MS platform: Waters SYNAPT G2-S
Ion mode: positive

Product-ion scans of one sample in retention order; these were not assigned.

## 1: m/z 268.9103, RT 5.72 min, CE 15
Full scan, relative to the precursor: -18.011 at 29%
```text
95.087: 33
127.877: 37
140.865: 20
141.862: 17
141.898: 22
143.891: 17
149.905: 30
152.005: 51
159.000: 26
159.932: 17
166.938: 100
169.924: 19
174.188: 20
192.908: 25
208.861: 26
214.235: 21
228.889: 17
264.801: 25
```

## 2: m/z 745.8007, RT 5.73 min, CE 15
```text
72.081: 5
84.044: 5
84.081: 13
86.097: 10
120.081: 5
129.105: 6
130.050: 5
193.101: 4
233.130: 5
240.133: 4
249.160: 8
552.177: 5
555.273: 5
597.988: 5
619.633: 5
631.337: 4
643.690: 5
654.340: 4
661.676: 5
661.833: 5
679.560: 9
682.375: 5
689.636: 8
697.178: 5
703.013: 5
716.331: 9
720.825: 7
722.884: 6
722.989: 7
723.127: 5
723.389: 8
739.554: 9
740.668: 12
742.391: 6
742.411: 7
745.794: 100
```

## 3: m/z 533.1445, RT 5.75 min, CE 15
```text
84.082: 100
96.083: 35
134.019: 39
138.845: 64
139.964: 38
152.867: 47
176.070: 37
177.041: 45
187.109: 54
195.077: 48
203.971: 58
205.140: 37
209.861: 52
234.126: 51
248.777: 52
249.015: 36
279.215: 36
286.156: 42
286.304: 47
307.810: 96
313.897: 96
340.352: 36
345.157: 39
382.688: 42
387.677: 53
387.713: 49
391.174: 43
394.941: 46
403.238: 42
410.047: 37
427.245: 76
473.019: 45
483.657: 39
496.263: 63
523.814: 44
531.607: 64
```

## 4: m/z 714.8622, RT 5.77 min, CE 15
```text
86.096: 28
121.060: 29
195.085: 83
201.105: 42
212.139: 47
229.097: 36
240.136: 38
316.174: 29
329.140: 28
363.194: 42
401.214: 29
432.153: 33
442.903: 29
480.183: 26
483.222: 28
489.871: 33
519.752: 29
530.766: 33
564.568: 29
566.989: 34
574.600: 55
592.828: 56
593.148: 47
608.588: 31
644.228: 29
644.984: 35
648.032: 27
657.478: 50
664.298: 50
684.817: 71
691.560: 33
697.302: 93
701.556: 100
711.072: 62
711.140: 49
712.850: 60
```

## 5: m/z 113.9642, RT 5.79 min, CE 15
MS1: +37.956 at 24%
```text
104.566: 79
107.942: 81
113.963: 100
```

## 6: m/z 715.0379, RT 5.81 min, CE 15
```text
86.097: 27
122.073: 23
129.103: 34
148.914: 21
200.141: 23
231.126: 26
239.116: 27
240.133: 23
247.159: 24
325.164: 21
336.832: 22
405.706: 27
467.270: 27
527.071: 21
585.592: 26
588.362: 21
612.430: 23
634.834: 40
635.080: 22
635.117: 21
635.341: 28
635.583: 22
639.116: 22
655.685: 27
663.409: 21
684.833: 22
685.110: 22
687.821: 26
687.851: 24
695.693: 41
696.856: 64
707.236: 24
710.353: 31
711.861: 26
712.169: 38
715.048: 100
```

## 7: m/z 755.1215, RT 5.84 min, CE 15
```text
70.066: 29
110.072: 31
129.103: 42
192.112: 29
213.087: 32
252.130: 31
256.174: 37
266.119: 30
295.319: 30
307.145: 49
365.199: 46
401.204: 38
426.085: 31
451.314: 54
451.411: 100
471.291: 33
480.265: 37
509.714: 53
584.622: 68
590.773: 33
591.251: 35
596.214: 64
604.264: 43
614.833: 43
649.367: 34
668.717: 33
678.251: 33
691.300: 78
693.321: 56
699.376: 34
699.706: 46
711.835: 73
731.315: 49
750.391: 46
752.859: 31
752.939: 34
```

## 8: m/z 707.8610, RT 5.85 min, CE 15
```text
70.066: 57
72.084: 97
81.045: 55
84.046: 46
93.048: 48
106.051: 55
120.083: 50
132.085: 48
136.079: 76
137.083: 42
203.087: 57
236.122: 42
241.081: 40
256.095: 40
268.116: 61
270.158: 52
320.114: 39
320.143: 55
327.128: 64
330.145: 55
365.191: 42
381.084: 79
435.257: 55
491.262: 49
498.259: 42
515.788: 57
551.775: 51
566.737: 40
568.627: 46
599.042: 69
609.273: 93
634.815: 55
635.396: 66
658.566: 100
663.695: 40
685.350: 46
```

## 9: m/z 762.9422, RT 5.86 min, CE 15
```text
84.044: 78
136.076: 84
137.082: 90
144.066: 51
191.121: 66
226.121: 76
228.092: 46
293.209: 46
302.121: 81
320.847: 55
338.207: 49
383.278: 57
395.200: 47
462.294: 49
498.258: 47
556.825: 52
592.191: 51
612.019: 64
615.992: 57
617.718: 55
618.234: 71
625.084: 53
633.783: 100
651.306: 99
670.301: 58
671.332: 47
680.818: 49
697.346: 65
699.309: 59
702.305: 55
727.341: 66
742.315: 85
747.848: 48
750.728: 68
761.309: 53
761.377: 78
```

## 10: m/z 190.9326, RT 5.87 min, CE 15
```text
77.039: 46
79.052: 65
107.048: 44
116.931: 54
117.058: 54
132.906: 52
135.047: 98
150.916: 65
175.921: 100
176.028: 37
```

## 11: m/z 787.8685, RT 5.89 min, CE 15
```text
84.046: 37
129.082: 28
136.075: 100
276.145: 27
287.155: 27
324.138: 26
325.142: 48
325.187: 25
355.121: 30
401.156: 31
423.205: 26
423.215: 45
423.223: 39
425.228: 27
463.001: 32
468.708: 28
524.257: 26
539.766: 34
576.607: 35
616.255: 31
681.853: 26
736.302: 26
751.575: 29
754.606: 37
754.851: 36
760.537: 52
761.429: 28
766.194: 26
766.364: 34
770.887: 31
771.901: 29
773.878: 26
775.475: 86
783.870: 26
784.921: 29
786.347: 30
```

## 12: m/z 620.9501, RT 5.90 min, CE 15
```text
83.061: 38
86.097: 100
103.057: 34
110.072: 72
120.081: 73
129.105: 47
136.079: 38
156.076: 30
173.091: 35
208.110: 30
234.099: 40
235.116: 33
253.142: 54
390.672: 31
403.859: 44
452.490: 43
489.200: 47
507.952: 38
512.430: 40
524.263: 31
529.941: 30
530.778: 30
549.288: 49
550.308: 31
571.460: 49
587.286: 33
597.541: 31
609.118: 64
609.282: 47
609.544: 41
609.965: 39
610.618: 39
613.313: 33
615.480: 38
617.653: 37
619.286: 35
```

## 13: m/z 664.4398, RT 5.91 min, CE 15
```text
84.080: 41
84.083: 57
86.096: 46
110.070: 49
129.101: 32
146.058: 42
173.130: 31
186.174: 29
189.079: 29
198.130: 42
199.111: 30
225.140: 36
226.117: 42
227.126: 32
235.118: 45
240.116: 29
245.116: 32
256.134: 32
297.151: 33
331.281: 36
385.152: 44
443.220: 65
467.260: 33
474.246: 66
533.024: 55
535.355: 32
537.807: 38
557.710: 34
567.049: 32
583.846: 65
603.655: 32
603.842: 71
622.636: 39
624.301: 48
639.304: 55
654.625: 100
```

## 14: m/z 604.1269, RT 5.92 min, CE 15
```text
84.045: 42
84.080: 51
120.083: 100
121.086: 45
129.104: 96
163.106: 33
164.039: 66
167.092: 91
201.121: 69
208.162: 32
226.122: 32
227.136: 34
230.129: 32
234.102: 46
242.148: 50
245.169: 52
259.110: 48
307.124: 87
332.116: 73
339.681: 34
350.857: 42
355.229: 43
403.219: 38
407.214: 47
416.697: 42
436.713: 78
473.946: 44
520.101: 43
523.973: 36
548.884: 40
577.271: 33
586.271: 39
587.711: 32
588.287: 36
588.296: 33
594.672: 65
```

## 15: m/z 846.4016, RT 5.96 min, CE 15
```text
70.066: 60
72.083: 34
84.081: 64
86.098: 33
110.072: 33
120.082: 62
129.102: 70
307.870: 30
396.169: 28
449.741: 39
681.813: 28
773.082: 29
785.783: 27
789.242: 28
793.999: 45
803.390: 42
803.594: 32
804.001: 43
826.398: 27
826.414: 31
827.300: 40
827.659: 53
828.735: 36
829.257: 41
832.937: 32
833.234: 41
839.226: 28
840.396: 35
840.658: 35
842.418: 38
843.840: 41
844.125: 28
844.568: 100
```

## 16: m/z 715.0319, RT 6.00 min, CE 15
```text
61.011: 39
86.096: 36
96.047: 38
110.071: 100
112.115: 53
122.071: 54
129.105: 53
141.062: 32
155.082: 44
156.079: 60
164.083: 33
169.079: 35
187.074: 81
209.106: 61
212.102: 72
227.138: 43
306.158: 35
311.212: 37
364.697: 45
384.730: 33
431.715: 47
446.895: 42
484.717: 72
507.224: 59
532.555: 50
606.743: 35
622.357: 43
634.341: 42
663.680: 33
664.329: 42
671.722: 34
678.627: 36
688.386: 56
693.862: 47
700.071: 38
707.176: 41
```

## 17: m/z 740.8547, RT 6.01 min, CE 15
```text
70.066: 35
82.020: 37
84.081: 39
120.083: 100
130.064: 37
159.089: 31
192.070: 32
198.123: 30
201.121: 78
215.110: 31
288.281: 41
306.182: 42
323.149: 30
353.050: 38
436.710: 31
438.941: 30
452.179: 40
452.248: 31
469.724: 35
530.300: 32
531.951: 48
550.224: 33
589.777: 44
598.652: 38
628.896: 38
636.297: 46
654.314: 38
679.686: 33
684.419: 35
691.575: 55
705.943: 53
711.648: 35
726.837: 44
730.697: 45
735.635: 41
739.188: 62
```

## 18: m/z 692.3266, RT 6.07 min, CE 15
```text
70.065: 39
84.043: 60
84.083: 55
86.098: 52
112.115: 47
115.085: 37
120.081: 37
129.103: 80
139.087: 36
152.084: 33
155.069: 98
201.127: 100
221.108: 34
287.140: 35
289.069: 38
434.666: 41
436.513: 74
458.252: 37
472.279: 54
511.741: 38
539.238: 90
543.194: 34
550.262: 63
555.781: 45
557.549: 42
600.294: 34
609.392: 42
617.825: 56
618.351: 34
620.807: 50
641.930: 59
642.559: 38
643.011: 55
672.340: 34
681.240: 40
688.828: 34
```

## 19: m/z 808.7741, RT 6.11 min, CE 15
```text
110.071: 39
120.081: 99
129.103: 100
139.124: 41
170.134: 29
184.073: 47
193.079: 35
195.086: 51
223.155: 33
243.992: 37
252.150: 31
338.150: 34
499.260: 31
544.530: 37
556.251: 41
612.709: 31
648.353: 40
666.859: 45
676.899: 43
682.869: 62
687.836: 38
688.848: 33
689.400: 41
711.343: 47
718.318: 33
724.369: 47
724.900: 43
757.393: 33
757.953: 60
758.676: 45
759.389: 62
801.963: 67
802.730: 66
804.693: 44
805.439: 31
806.240: 52
```

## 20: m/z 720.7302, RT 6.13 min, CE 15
```text
84.081: 50
110.071: 37
129.103: 66
166.098: 64
184.040: 34
217.082: 34
235.164: 32
253.194: 31
294.178: 37
306.141: 31
319.235: 58
323.180: 29
411.288: 52
508.121: 32
520.305: 51
536.312: 30
544.816: 55
545.522: 30
593.684: 88
638.338: 69
649.345: 32
662.391: 30
665.714: 38
678.570: 39
680.733: 52
692.118: 35
695.347: 68
700.371: 34
700.600: 32
700.909: 32
701.975: 54
705.383: 39
705.998: 100
712.872: 70
717.896: 67
718.644: 48
```

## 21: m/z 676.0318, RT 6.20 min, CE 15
```text
70.067: 35
72.083: 43
84.082: 66
86.097: 39
109.939: 31
111.075: 32
170.098: 62
183.110: 38
186.123: 46
233.164: 41
234.099: 46
239.174: 100
249.127: 75
255.997: 31
266.260: 41
337.157: 32
355.202: 40
358.207: 41
384.168: 42
412.295: 35
412.308: 62
479.270: 40
507.073: 32
540.574: 55
545.810: 38
572.895: 66
580.390: 51
594.174: 32
594.589: 46
598.327: 51
610.261: 31
615.319: 47
627.466: 37
670.351: 47
671.870: 39
673.365: 90
```

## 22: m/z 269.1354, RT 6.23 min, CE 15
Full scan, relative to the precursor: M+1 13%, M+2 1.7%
```text
50.005: 32
63.918: 65
64.918: 24
68.079: 32
68.985: 23
70.925: 23
71.080: 28
76.048: 28
77.028: 26
78.917: 29
81.982: 22
83.934: 39
85.110: 55
91.022: 25
91.950: 38
105.915: 26
107.037: 41
107.911: 30
110.961: 29
112.931: 45
113.042: 30
113.074: 22
116.891: 30
116.914: 54
126.160: 52
136.124: 23
139.862: 38
145.913: 23
165.846: 50
166.076: 31
169.179: 29
170.098: 32
178.147: 39
236.114: 24
255.832: 36
269.136: 100
```

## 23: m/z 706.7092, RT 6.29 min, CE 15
```text
50.007: 44
54.062: 43
54.927: 36
59.907: 47
60.915: 64
61.027: 56
66.003: 78
66.914: 39
70.065: 41
70.098: 39
72.029: 67
73.041: 68
76.040: 37
84.081: 88
85.061: 40
86.022: 46
86.097: 50
100.927: 39
110.072: 100
115.156: 58
120.081: 39
124.141: 41
129.101: 61
138.843: 45
143.082: 68
153.199: 65
175.100: 46
185.065: 38
189.053: 49
212.779: 38
217.132: 36
279.975: 37
301.270: 83
567.242: 60
611.329: 36
703.846: 74
```

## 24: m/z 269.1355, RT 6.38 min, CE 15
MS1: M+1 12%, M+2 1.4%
```text
53.952: 23
55.922: 25
56.078: 32
56.925: 33
59.075: 44
62.956: 53
66.964: 36
71.015: 30
71.975: 32
76.045: 25
78.900: 100
79.948: 37
81.097: 85
83.003: 24
85.070: 48
93.973: 23
94.103: 37
95.912: 25
98.882: 30
105.857: 31
106.992: 22
123.954: 23
133.905: 23
137.144: 31
143.157: 23
143.903: 48
155.198: 22
156.005: 23
171.127: 23
199.851: 41
216.134: 25
217.935: 77
221.261: 27
224.850: 50
228.980: 24
254.273: 40
```

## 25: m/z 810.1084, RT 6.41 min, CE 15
```text
84.081: 47
86.097: 35
110.072: 100
120.081: 87
129.101: 82
528.935: 36
547.279: 31
611.166: 37
627.185: 31
644.862: 39
674.680: 54
705.985: 31
706.585: 43
714.724: 42
715.703: 49
722.369: 34
738.943: 37
743.712: 29
750.273: 45
753.383: 40
754.996: 38
763.287: 49
765.145: 36
769.692: 33
775.540: 48
787.618: 41
790.977: 45
794.051: 89
794.430: 35
797.599: 38
798.184: 35
798.381: 35
801.022: 47
804.744: 72
808.431: 60
808.545: 53
```

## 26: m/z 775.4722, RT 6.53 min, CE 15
```text
84.046: 31
84.082: 54
86.097: 71
101.071: 35
129.102: 81
130.064: 31
136.077: 37
187.146: 40
226.120: 29
229.138: 31
247.132: 29
328.185: 32
371.736: 50
412.194: 30
506.258: 32
559.730: 28
576.313: 62
623.525: 55
631.008: 37
632.384: 32
657.484: 40
687.372: 44
704.698: 30
707.643: 55
715.126: 33
720.058: 62
727.791: 34
741.693: 45
744.076: 29
748.902: 38
749.876: 44
750.391: 42
751.099: 100
765.150: 40
767.169: 43
770.043: 42
```

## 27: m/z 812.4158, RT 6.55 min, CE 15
```text
72.082: 48
83.063: 39
84.082: 100
85.051: 63
86.098: 41
103.061: 51
120.081: 54
129.102: 45
136.078: 89
169.096: 62
221.945: 53
258.142: 66
274.115: 39
283.141: 61
302.099: 43
331.178: 41
485.250: 42
537.271: 43
553.260: 41
654.319: 39
673.728: 39
681.542: 46
715.110: 52
721.700: 45
729.364: 45
748.357: 39
755.397: 47
756.149: 78
759.389: 41
764.526: 87
774.812: 44
776.533: 85
781.423: 39
789.406: 44
794.404: 51
806.568: 66
```

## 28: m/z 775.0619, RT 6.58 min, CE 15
```text
55.032: 57
55.061: 32
55.904: 43
56.988: 35
59.929: 46
62.905: 45
64.004: 44
65.894: 37
69.991: 36
71.937: 38
74.884: 46
77.927: 44
77.936: 38
78.983: 33
92.863: 33
93.059: 47
95.961: 34
103.023: 34
113.022: 37
117.159: 33
117.923: 36
120.083: 43
125.099: 34
129.104: 36
132.874: 42
139.932: 48
145.006: 37
149.015: 65
174.839: 67
180.783: 100
182.905: 33
218.145: 36
258.144: 54
262.789: 54
336.667: 42
403.934: 67
```

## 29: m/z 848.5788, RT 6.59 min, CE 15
```text
84.082: 45
120.082: 56
136.076: 52
197.104: 35
226.116: 31
513.745: 38
536.801: 33
571.808: 31
707.445: 48
715.516: 84
716.659: 50
728.131: 36
757.131: 97
764.781: 46
766.098: 40
769.824: 38
788.128: 33
788.481: 49
791.107: 38
793.593: 63
798.429: 43
799.803: 49
800.874: 71
811.597: 48
816.211: 37
821.427: 43
821.940: 33
823.715: 45
824.504: 57
828.753: 51
832.131: 41
832.614: 87
833.783: 100
838.010: 37
842.932: 64
843.077: 49
```

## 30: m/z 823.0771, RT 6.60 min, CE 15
```text
70.066: 46
84.082: 76
86.097: 31
155.081: 28
160.927: 57
187.143: 41
224.937: 34
226.118: 33
565.247: 31
577.543: 36
599.551: 34
663.028: 40
668.344: 39
689.021: 34
706.701: 49
706.871: 30
734.378: 29
734.699: 100
738.995: 46
753.537: 45
755.579: 33
755.796: 49
765.826: 41
771.647: 59
778.008: 43
782.187: 52
783.705: 29
789.513: 42
790.388: 48
797.759: 67
799.817: 35
806.265: 40
807.254: 52
811.299: 71
811.558: 38
819.199: 52
```

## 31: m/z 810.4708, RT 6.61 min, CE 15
```text
70.066: 55
84.047: 72
84.080: 63
86.097: 51
103.056: 39
110.073: 75
120.081: 100
126.989: 52
129.101: 43
177.101: 44
183.115: 37
195.114: 55
201.087: 38
209.090: 49
254.170: 47
406.440: 40
464.226: 48
477.278: 54
551.281: 53
581.329: 40
592.492: 53
601.341: 73
610.863: 48
633.825: 45
658.359: 42
678.209: 61
732.260: 69
732.614: 57
744.407: 87
749.844: 58
752.872: 57
754.374: 44
766.897: 50
787.693: 47
790.403: 78
799.068: 40
```

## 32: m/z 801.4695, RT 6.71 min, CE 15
```text
84.045: 82
84.081: 47
86.097: 77
120.082: 61
129.102: 87
159.092: 94
239.150: 48
262.705: 51
695.584: 64
702.787: 69
725.686: 50
732.379: 55
734.100: 49
741.025: 56
741.218: 80
748.115: 72
764.344: 85
774.778: 65
777.777: 73
777.958: 74
778.202: 47
779.707: 50
781.487: 100
783.317: 73
784.352: 77
785.188: 52
785.494: 64
786.945: 46
791.003: 87
791.630: 52
792.817: 46
793.057: 81
794.490: 71
798.066: 44
798.783: 55
799.833: 65
```

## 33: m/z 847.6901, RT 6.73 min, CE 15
```text
50.055: 48
53.971: 58
54.055: 50
54.918: 46
69.054: 62
70.065: 68
82.026: 83
83.929: 50
84.045: 62
84.081: 95
86.097: 83
116.127: 48
129.103: 75
159.091: 54
178.039: 72
303.949: 100
780.649: 69
802.322: 70
812.611: 65
813.760: 61
822.191: 48
823.627: 65
827.168: 90
830.844: 60
831.266: 72
832.458: 54
833.332: 56
834.738: 71
835.882: 98
837.209: 80
838.589: 65
838.680: 57
839.970: 59
840.741: 60
844.452: 74
845.047: 50
```

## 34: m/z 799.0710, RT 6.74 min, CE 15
```text
84.044: 82
84.081: 47
86.097: 44
109.093: 34
120.080: 38
129.103: 82
136.075: 44
159.092: 33
699.284: 39
712.926: 29
733.362: 34
733.806: 36
748.841: 30
749.000: 37
755.777: 36
757.785: 41
765.807: 85
766.923: 41
767.554: 48
770.973: 35
771.245: 53
772.466: 37
772.753: 100
774.330: 53
774.956: 32
776.097: 43
782.758: 37
783.403: 44
785.242: 37
785.548: 30
786.293: 40
786.988: 96
787.076: 33
787.773: 31
789.584: 36
789.598: 61
```

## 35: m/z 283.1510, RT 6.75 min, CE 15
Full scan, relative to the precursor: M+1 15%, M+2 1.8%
```text
77.039: 30
117.961: 23
134.096: 10
137.868: 12
155.861: 15
159.884: 28
160.882: 14
171.854: 26
172.863: 23
173.861: 28
175.873: 10
176.858: 33
181.008: 10
200.028: 21
208.097: 10
212.101: 13
212.148: 100
213.886: 10
215.892: 28
215.991: 30
217.887: 23
231.904: 48
241.196: 10
243.032: 10
255.081: 21
267.063: 15
```

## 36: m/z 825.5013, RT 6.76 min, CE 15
```text
70.065: 35
84.046: 51
84.081: 98
86.098: 61
110.072: 71
120.081: 75
129.066: 40
129.103: 92
226.121: 40
707.017: 35
712.529: 35
714.748: 53
720.960: 52
724.964: 84
741.622: 35
765.052: 48
769.326: 38
769.564: 37
774.837: 62
780.740: 43
781.592: 53
783.815: 46
783.915: 50
787.859: 65
795.316: 52
800.967: 67
801.651: 34
804.466: 100
806.463: 51
807.292: 36
810.946: 35
811.113: 55
811.885: 44
814.435: 57
815.270: 51
823.552: 43
```

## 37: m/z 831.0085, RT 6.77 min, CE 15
```text
70.066: 33
84.081: 100
86.097: 64
110.071: 37
120.082: 63
129.104: 92
166.933: 71
406.272: 33
602.155: 43
694.086: 37
694.264: 35
709.603: 38
742.122: 41
754.031: 38
758.555: 55
760.566: 34
766.100: 70
768.032: 65
771.255: 32
773.843: 65
782.013: 48
782.854: 33
783.292: 35
785.339: 55
788.304: 65
794.366: 93
804.303: 62
807.385: 49
810.301: 55
811.429: 42
811.517: 95
812.585: 35
814.404: 55
815.051: 38
816.999: 38
824.870: 43
```

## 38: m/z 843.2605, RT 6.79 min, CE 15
```text
64.048: 48
70.066: 41
84.081: 73
86.097: 85
110.072: 70
117.849: 43
120.082: 50
129.103: 100
723.023: 46
736.371: 47
738.155: 42
739.449: 37
762.066: 58
769.635: 46
769.857: 51
778.532: 58
781.516: 58
782.335: 65
794.280: 41
798.254: 45
810.755: 51
811.889: 45
811.925: 52
812.059: 61
813.442: 46
819.162: 41
825.243: 42
827.835: 65
828.247: 60
828.513: 39
829.928: 39
832.887: 45
837.705: 63
839.118: 39
839.655: 40
840.234: 42
```

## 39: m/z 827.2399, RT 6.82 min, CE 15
```text
70.066: 47
84.044: 62
84.081: 40
86.097: 64
110.072: 39
120.082: 41
129.102: 100
688.922: 38
708.178: 39
735.514: 60
736.172: 48
737.019: 52
742.032: 38
750.008: 59
759.307: 73
760.557: 50
783.851: 62
787.931: 40
790.176: 98
793.307: 50
793.381: 71
799.029: 47
799.326: 75
802.155: 51
802.372: 73
802.402: 37
803.592: 39
812.169: 38
819.868: 46
820.015: 63
820.468: 43
822.317: 87
823.382: 42
823.697: 53
825.325: 49
825.471: 63
```

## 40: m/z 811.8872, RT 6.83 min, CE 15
```text
70.065: 31
84.045: 41
84.082: 46
86.097: 54
110.074: 44
129.102: 100
546.287: 32
652.315: 37
678.768: 32
683.824: 35
704.623: 47
706.081: 32
712.593: 46
721.984: 49
727.824: 34
732.037: 32
734.079: 41
737.394: 38
740.226: 56
749.956: 48
760.233: 37
760.513: 59
765.642: 44
767.096: 68
770.869: 35
785.338: 43
788.730: 34
791.009: 38
794.116: 37
795.354: 34
795.405: 43
796.834: 33
801.191: 47
803.964: 39
804.409: 41
808.942: 37
```
